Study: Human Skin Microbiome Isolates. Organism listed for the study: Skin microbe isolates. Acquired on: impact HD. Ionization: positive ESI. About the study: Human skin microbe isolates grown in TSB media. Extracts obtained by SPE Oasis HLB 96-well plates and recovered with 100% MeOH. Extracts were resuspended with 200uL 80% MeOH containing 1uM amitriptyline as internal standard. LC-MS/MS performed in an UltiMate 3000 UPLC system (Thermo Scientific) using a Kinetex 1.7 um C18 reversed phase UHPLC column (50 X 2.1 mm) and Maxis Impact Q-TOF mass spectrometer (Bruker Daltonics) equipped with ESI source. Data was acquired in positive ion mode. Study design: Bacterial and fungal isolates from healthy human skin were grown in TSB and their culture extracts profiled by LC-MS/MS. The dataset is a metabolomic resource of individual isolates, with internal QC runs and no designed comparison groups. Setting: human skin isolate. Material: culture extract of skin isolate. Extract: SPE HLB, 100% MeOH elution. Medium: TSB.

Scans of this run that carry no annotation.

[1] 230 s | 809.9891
473.271 = 100;
360.183 = 37;
474.275 = 29;
376.215 = 13;
189.065 = 11;
263.125 = 9;
361.185 = 8;
751.439 = 7;
342.171 = 6;
120.051 = 6;
245.112 = 5;
638.354 = 5;
475.277 = 5;
573.343 = 4;
195.092 = 4;
572.341 = 4;
211.126 = 4;
217.116 = 3;
583.322 = 3;
70.027 = 3;
86.061 = 3;
279.157 = 3

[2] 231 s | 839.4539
508.273 = 100;
409.202 = 93;
583.323 = 53;
607.344 = 45;
381.205 = 35;
489.234 = 31;
509.275 = 31;
169.110 = 28;
480.277 = 27;
227.085 = 26;
410.205 = 24;
584.326 = 22;
263.126 = 20;
310.128 = 20;
608.346 = 16;
455.262 = 16;
340.176 = 15;
809.423 = 13;
342.171 = 11;
360.184 = 10;
296.185 = 9;
197.108 = 9

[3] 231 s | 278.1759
191.064 = 100;
218.089 = 64;
233.113 = 58;
117.039 = 53;
105.038 = 50;
91.020 = 44;
205.079 = 38;
205.056 = 35;
203.065 = 32;
204.072 = 32;
155.060 = 31;
179.062 = 28;
233.052 = 24;
278.176 = 23;
251.066 = 22;
192.068 = 21;
178.054 = 20;
129.041 = 17;
234.118 = 17;
193.078 = 17;
217.082 = 12;
219.094 = 12

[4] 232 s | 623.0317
540.004 = 100;
623.031 = 99;
477.985 = 37;
558.015 = 32;
393.962 = 25;
475.990 = 22;
455.983 = 19;
189.066 = 19;
413.970 = 15;
415.966 = 13;
331.943 = 12;
541.007 = 10;
351.951 = 9;
289.930 = 7;
457.979 = 7;
353.946 = 5;
171.053 = 5;
373.955 = 5;
290.914 = 4;
269.923 = 4;
559.016 = 4;
287.934 = 4

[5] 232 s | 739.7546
189.065 = 100;
583.323 = 78;
263.125 = 58;
227.085 = 57;
86.061 = 37;
584.325 = 32;
455.261 = 27;
342.171 = 26;
120.051 = 26;
211.124 = 26;
70.027 = 26;
183.126 = 25;
199.087 = 24;
150.032 = 24;
718.367 = 22;
489.236 = 22;
171.054 = 18;
441.302 = 17;
229.136 = 15;
340.175 = 15;
155.056 = 15;
197.108 = 14

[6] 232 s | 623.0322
540.004 = 100;
623.032 = 99;
477.985 = 40;
558.015 = 35;
393.963 = 26;
475.990 = 25;
189.066 = 22;
455.983 = 21;
413.970 = 16;
415.966 = 15;
331.944 = 12;
541.006 = 11;
351.951 = 8;
289.931 = 8;
457.980 = 6;
353.946 = 5;
171.053 = 5;
290.914 = 5;
333.939 = 5;
373.956 = 5;
395.959 = 5;
269.922 = 4

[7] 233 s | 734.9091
189.066 = 100;
86.061 = 13;
263.125 = 10;
644.011 = 9;
70.027 = 9;
120.051 = 8;
190.069 = 8;
227.086 = 8;
680.401 = 8;
86.025 = 7;
583.323 = 7;
188.081 = 6;
171.052 = 5;
318.135 = 5;
155.055 = 5;
132.037 = 5;
284.113 = 5;
229.137 = 5;
652.404 = 4;
573.335 = 4;
397.203 = 4;
199.086 = 4

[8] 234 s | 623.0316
540.004 = 100;
623.032 = 93;
477.986 = 38;
558.015 = 33;
393.963 = 25;
475.989 = 22;
455.983 = 22;
413.971 = 16;
415.966 = 16;
331.943 = 15;
189.066 = 12;
351.950 = 10;
541.008 = 10;
289.930 = 7;
457.978 = 6;
373.957 = 6;
333.939 = 5;
269.922 = 5;
353.947 = 5;
287.933 = 5;
329.947 = 5;
291.926 = 4

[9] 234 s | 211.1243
154.048 = 100;
211.124 = 76;
138.100 = 69;
98.027 = 52;
86.061 = 43;
183.125 = 40;
114.061 = 36;
70.026 = 29;
166.098 = 14;
155.128 = 13;
126.049 = 12;
194.096 = 11;
127.057 = 11;
153.042 = 11;
130.035 = 11;
111.996 = 9;
148.988 = 8;
79.018 = 7;
130.972 = 7;
156.052 = 5;
131.056 = 5

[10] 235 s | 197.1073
154.048 = 100;
98.026 = 50;
124.082 = 50;
70.027 = 47;
197.107 = 45;
169.110 = 27;
72.043 = 17;
153.042 = 14;
141.113 = 12;
155.052 = 10;
100.043 = 8;
180.079 = 8;
111.997 = 6;
137.045 = 5;
125.084 = 5;
137.084 = 5;
142.930 = 4

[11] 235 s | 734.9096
189.065 = 100;
644.013 = 21;
263.125 = 15;
86.062 = 14;
120.050 = 14;
86.025 = 12;
171.052 = 11;
155.056 = 11;
227.085 = 8;
129.074 = 8;
190.068 = 7;
229.137 = 7;
70.027 = 7;
680.397 = 7;
169.110 = 6;
211.126 = 6;
143.091 = 6;
127.058 = 6;
199.085 = 5;
510.285 = 5;
622.031 = 5;
245.114 = 5

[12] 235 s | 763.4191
189.065 = 100;
360.182 = 12;
263.124 = 11;
86.025 = 11;
86.060 = 10;
171.053 = 10;
120.051 = 9;
190.068 = 9;
155.057 = 7;
229.138 = 7;
129.072 = 6;
70.028 = 6;
318.132 = 6;
737.422 = 6;
127.056 = 6;
244.113 = 6;
431.221 = 5;
183.128 = 5;
115.055 = 4;
136.048 = 4;
227.085 = 4;
207.091 = 4

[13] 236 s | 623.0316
540.004 = 100;
623.031 = 85;
477.985 = 37;
558.015 = 33;
393.964 = 25;
475.989 = 23;
455.982 = 18;
413.970 = 15;
415.965 = 13;
331.943 = 12;
541.005 = 10;
351.950 = 8;
189.065 = 8;
289.930 = 6;
457.979 = 6;
353.945 = 5;
269.922 = 5;
287.933 = 4;
373.955 = 4;
395.959 = 4;
290.914 = 4;
291.925 = 4

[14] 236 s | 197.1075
154.048 = 100;
197.108 = 44;
70.027 = 44;
98.027 = 44;
124.082 = 41;
169.111 = 36;
141.112 = 22;
153.040 = 22;
98.942 = 16;
72.044 = 11;
137.044 = 10;
111.995 = 9;
100.044 = 9;
130.971 = 6;
149.079 = 6;
125.088 = 5;
124.991 = 5;
126.047 = 4

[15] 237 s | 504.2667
283.094 = 100;
255.097 = 86;
337.212 = 53;
244.149 = 50;
155.056 = 34;
365.209 = 33;
70.027 = 33;
344.165 = 31;
183.127 = 27;
284.096 = 23;
303.100 = 22;
129.074 = 18;
252.118 = 18;
275.104 = 18;
120.051 = 16;
338.215 = 16;
256.100 = 14;
226.135 = 12;
345.169 = 11;
218.078 = 11;
136.048 = 11;
245.151 = 11

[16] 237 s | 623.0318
540.004 = 100;
623.031 = 93;
477.985 = 40;
558.014 = 34;
393.963 = 26;
475.989 = 24;
189.066 = 21;
455.982 = 20;
413.969 = 16;
415.966 = 14;
331.942 = 13;
541.006 = 10;
351.951 = 10;
289.929 = 7;
457.979 = 6;
373.957 = 5;
290.914 = 5;
329.946 = 5;
395.958 = 5;
269.921 = 5;
353.946 = 4;
291.926 = 4

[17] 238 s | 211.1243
211.125 = 100;
154.048 = 83;
138.100 = 66;
70.027 = 64;
98.027 = 47;
183.128 = 36;
155.127 = 25;
114.061 = 22;
86.061 = 21;
130.975 = 13;
153.040 = 12;
72.007 = 11;
92.986 = 10;
194.095 = 9;
155.052 = 9;
166.099 = 9;
122.994 = 8;
110.039 = 8;
209.146 = 7;
165.111 = 7;
125.041 = 7;
121.004 = 7

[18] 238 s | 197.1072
154.048 = 100;
197.107 = 52;
98.027 = 45;
124.082 = 45;
70.027 = 41;
169.110 = 33;
153.040 = 15;
141.110 = 14;
98.942 = 11;
72.042 = 10;
180.079 = 10;
100.044 = 10;
111.996 = 9;
155.051 = 9;
124.989 = 8;
137.042 = 7;
125.043 = 6;
126.049 = 5;
149.082 = 4;
130.972 = 4

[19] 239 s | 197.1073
154.048 = 100;
98.027 = 43;
197.108 = 39;
70.027 = 39;
124.083 = 32;
169.110 = 28;
153.039 = 22;
72.042 = 14;
141.110 = 12;
98.943 = 6;
180.078 = 6;
116.955 = 6;
125.042 = 5;
100.043 = 5;
126.049 = 5;
155.045 = 4;
81.034 = 4;
195.093 = 4;
144.041 = 3;
111.995 = 3;
92.983 = 3

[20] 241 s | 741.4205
283.094 = 100;
380.152 = 85;
255.097 = 54;
381.155 = 21;
493.240 = 21;
284.097 = 17;
227.099 = 13;
465.245 = 10;
256.100 = 9;
494.243 = 7;
183.127 = 6;
211.124 = 4;
171.052 = 4;
382.159 = 4;
70.026 = 4;
86.061 = 4;
231.153 = 3;
441.301 = 3;
606.325 = 3;
129.074 = 3;
120.050 = 3;
189.066 = 3

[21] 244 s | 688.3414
283.094 = 100;
263.124 = 81;
303.101 = 26;
255.097 = 22;
372.162 = 20;
284.096 = 18;
344.166 = 18;
264.128 = 14;
70.027 = 14;
326.161 = 12;
129.073 = 11;
120.050 = 10;
226.138 = 9;
189.065 = 9;
166.061 = 8;
400.159 = 8;
588.298 = 8;
275.103 = 8;
155.058 = 6;
373.166 = 6;
256.100 = 6;
86.061 = 6

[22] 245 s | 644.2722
303.100 = 100;
344.166 = 79;
283.094 = 75;
372.164 = 35;
275.104 = 34;
255.097 = 31;
155.056 = 24;
284.102 = 24;
129.073 = 21;
304.105 = 21;
319.096 = 18;
360.163 = 16;
127.058 = 16;
70.027 = 15;
171.052 = 15;
86.061 = 15;
143.055 = 14;
120.051 = 14;
345.174 = 13;
400.157 = 13;
247.108 = 12;
263.123 = 12

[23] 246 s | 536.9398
263.124 = 100;
169.110 = 47;
129.074 = 44;
70.027 = 31;
120.051 = 31;
226.137 = 26;
136.048 = 25;
110.040 = 22;
217.116 = 21;
84.046 = 20;
389.176 = 19;
166.062 = 18;
116.040 = 18;
143.091 = 16;
264.129 = 15;
389.209 = 13;
86.061 = 13;
535.312 = 13;
245.115 = 12;
240.115 = 12;
102.023 = 12;
326.158 = 11

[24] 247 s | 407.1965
407.196 = 100;
351.131 = 16;
263.066 = 8;
129.073 = 7;
120.050 = 6;
405.252 = 6;
110.040 = 5;
352.134 = 5;
211.126 = 4;
136.049 = 4;
226.135 = 3;
130.974 = 3;
405.221 = 3;
70.027 = 3;
197.107 = 2;
84.009 = 2;
141.076 = 2;
156.052 = 2;
84.043 = 2;
174.103 = 2;
235.099 = 2;
86.061 = 2

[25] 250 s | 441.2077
249.107 = 100;
153.040 = 94;
221.110 = 48;
310.178 = 31;
130.037 = 25;
250.109 = 17;
154.043 = 12;
213.119 = 11;
129.074 = 10;
181.111 = 10;
70.027 = 10;
120.050 = 9;
241.116 = 9;
413.211 = 8;
269.113 = 8;
222.113 = 8;
311.182 = 7;
229.137 = 7;
226.135 = 6;
136.048 = 6;
197.107 = 6;
86.062 = 6

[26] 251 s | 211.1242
138.100 = 100;
211.124 = 89;
98.026 = 74;
154.048 = 69;
142.975 = 65;
124.962 = 62;
160.988 = 57;
70.027 = 42;
183.127 = 42;
179.001 = 41;
114.060 = 35;
86.061 = 27;
155.129 = 21;
155.054 = 15;
153.040 = 13;
148.990 = 11;
110.036 = 11;
209.135 = 10;
111.995 = 10;
163.004 = 10;
113.041 = 8;
143.979 = 8

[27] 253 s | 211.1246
98.026 = 100;
154.048 = 81;
211.125 = 66;
70.026 = 57;
138.101 = 54;
124.961 = 49;
183.127 = 35;
142.975 = 34;
160.988 = 33;
178.999 = 27;
86.061 = 24;
114.061 = 23;
155.127 = 22;
153.040 = 16;
122.054 = 14;
194.097 = 13;
137.041 = 10;
92.985 = 10;
130.973 = 9;
127.057 = 9;
125.041 = 9;
122.995 = 8

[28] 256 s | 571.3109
287.162 = 100;
315.158 = 55;
288.164 = 20;
316.162 = 18;
190.101 = 18;
218.098 = 17;
70.027 = 14;
129.074 = 11;
263.125 = 9;
481.207 = 8;
136.049 = 7;
229.134 = 7;
120.051 = 6;
171.053 = 6;
343.154 = 6;
127.057 = 5;
460.240 = 5;
259.165 = 5;
86.062 = 5;
191.103 = 4;
186.103 = 4;
110.041 = 4

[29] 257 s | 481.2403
310.180 = 100;
249.107 = 61;
269.114 = 54;
241.117 = 50;
221.110 = 30;
311.183 = 29;
153.040 = 29;
213.120 = 25;
338.175 = 14;
250.109 = 13;
242.119 = 11;
453.244 = 9;
270.117 = 7;
184.089 = 7;
130.036 = 7;
222.113 = 6;
70.027 = 6;
339.179 = 5;
336.180 = 4;
214.121 = 4;
312.184 = 4;
356.187 = 3

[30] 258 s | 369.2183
175.088 = 100;
221.099 = 75;
161.072 = 30;
176.093 = 25;
351.205 = 19;
203.086 = 19;
84.992 = 19;
222.103 = 18;
120.052 = 18;
268.121 = 15;
110.039 = 14;
130.972 = 13;
179.085 = 13;
130.037 = 12;
165.033 = 12;
133.074 = 11;
147.091 = 11;
70.027 = 10;
188.061 = 9;
160.064 = 8;
134.079 = 8;
193.100 = 8
